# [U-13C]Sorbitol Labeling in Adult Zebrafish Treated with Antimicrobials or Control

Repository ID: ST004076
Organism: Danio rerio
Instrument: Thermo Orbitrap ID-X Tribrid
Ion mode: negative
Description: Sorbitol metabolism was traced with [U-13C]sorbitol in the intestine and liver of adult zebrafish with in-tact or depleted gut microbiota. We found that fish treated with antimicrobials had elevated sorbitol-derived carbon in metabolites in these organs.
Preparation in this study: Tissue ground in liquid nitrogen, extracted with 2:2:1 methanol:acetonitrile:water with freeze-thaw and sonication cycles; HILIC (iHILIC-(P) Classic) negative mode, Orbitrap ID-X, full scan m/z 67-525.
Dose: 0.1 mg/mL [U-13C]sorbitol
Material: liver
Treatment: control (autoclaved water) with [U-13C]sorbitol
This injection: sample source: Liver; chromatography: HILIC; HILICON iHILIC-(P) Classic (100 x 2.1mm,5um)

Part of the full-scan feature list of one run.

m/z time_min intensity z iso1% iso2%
243.012 13.33 3.0e3 - - -
83.026 13.33 2.8e3 - - -
78.959 13.34 3.9e4 - - -
158.970 13.34 1.3e4 - - -
114.980 13.34 1.0e4 - - -
238.996 13.34 7.4e3 - - -
426.023 13.35 1.1e4 1 9 -
294.903 13.35 7.2e3 - - -
114.937 13.35 5.5e3 - - -
94.981 13.35 5.2e3 - - -
180.032 13.35 4.1e3 - - -
505.990 13.36 5.7e4 1 9 3
158.996 13.36 6.4e3 - - -
294.905 13.36 5.7e3 - - -
543.945 13.37 9.4e3 - - -
157.008 13.37 3.4e3 - - -
252.490 13.37 2.9e3 - - -
581.901 13.37 2.9e3 - - -
293.486 13.37 2.9e3 - - -
157.998 13.37 2.8e3 - - -
256.968 13.38 3.9e3 - - -
96.970 13.39 4.4e3 - - -
312.932 13.39 3.9e3 - - -
263.475 13.39 3.9e3 - - -
73.030 13.39 3.3e3 - - -
254.968 13.40 8.4e4 - - -
217.005 13.40 1.6e4 - - -
174.952 13.41 5.4e4 - - -
180.030 13.41 1.1e4 - - -
68.996 13.41 4.9e3 - - -
112.052 13.41 4.8e3 - - -
141.014 13.41 4.4e3 - - -
352.945 13.42 3.2e4 - - -
142.975 13.42 1.5e4 - - -
212.916 13.42 1.5e4 - - -
255.235 13.42 7.5e3 - - -
158.991 13.42 7.4e3 - - -
132.946 13.42 5.9e3 - - -
212.957 13.42 5.1e3 - - -
370.902 13.42 4.3e3 - - -
